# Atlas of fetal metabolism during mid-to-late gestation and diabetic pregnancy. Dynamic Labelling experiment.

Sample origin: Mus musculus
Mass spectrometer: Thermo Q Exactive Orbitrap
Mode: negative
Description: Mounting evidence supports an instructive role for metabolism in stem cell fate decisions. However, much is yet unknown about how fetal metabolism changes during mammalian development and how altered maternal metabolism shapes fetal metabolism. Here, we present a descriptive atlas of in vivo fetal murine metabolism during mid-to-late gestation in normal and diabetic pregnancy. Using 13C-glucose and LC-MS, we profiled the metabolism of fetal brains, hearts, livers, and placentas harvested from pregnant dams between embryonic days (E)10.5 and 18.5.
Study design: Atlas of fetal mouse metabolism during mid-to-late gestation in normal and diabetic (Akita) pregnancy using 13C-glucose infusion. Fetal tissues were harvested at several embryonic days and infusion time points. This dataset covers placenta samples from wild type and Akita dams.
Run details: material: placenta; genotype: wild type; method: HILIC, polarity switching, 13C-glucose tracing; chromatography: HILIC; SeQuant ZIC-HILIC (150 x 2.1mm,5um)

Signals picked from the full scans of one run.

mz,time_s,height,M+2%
648.1161,1584,1.3e4,-
207.0491,1584,1.3e4,-
226.1803,1584,1.1e4,-
341.1779,1584,1.0e4,-
196.0967,1584,1.0e4,-
726.7455,1584,8.9e3,-
122.9614,1587,1.9e4,-
264.1597,1587,1.1e4,-
266.1505,1587,9.7e3,-
116.0783,1594,1.2e4,-
898.7021,1594,1.1e4,-
162.9516,1598,2.1e4,-
225.0758,1598,1.1e4,-
188.9290,1601,1.7e4,-
628.7683,1604,1.4e4,-
693.7598,1604,1.3e4,-
159.1012,1608,1.0e4,-
895.6996,1608,9.8e3,-
146.0710,1608,8.7e3,-
122.9698,1611,2.0e4,-
178.9327,1611,1.2e4,-
122.0314,1611,9.9e3,-
210.1124,1611,9.3e3,-
746.7422,1615,1.3e4,-
142.9224,1615,1.2e4,-
116.9194,1615,9.8e3,-
166.0472,1618,1.7e4,-
334.8741,1618,1.4e4,-
886.2587,1622,1.1e4,-
789.7356,1625,1.5e4,-
587.7955,1625,1.3e4,-
759.7540,1625,8.9e3,-
131.0699,1628,1.2e4,-
297.0460,1632,1.2e4,-
264.1596,1632,1.2e4,-
975.1784,1632,1.1e4,-
140.9841,1632,8.8e3,-
355.8716,1635,1.4e4,-
792.7386,1635,1.2e4,-
96.9912,1639,1.4e4,-
334.9160,1639,1.3e4,-
215.0916,1639,1.2e4,-
91.6375,1642,1.6e4,-
188.9289,1649,2.8e4,-
548.8270,1649,1.2e4,-
266.1504,1649,1.1e4,-
402.8826,1649,1.0e4,-
173.1170,1663,1.1e4,-
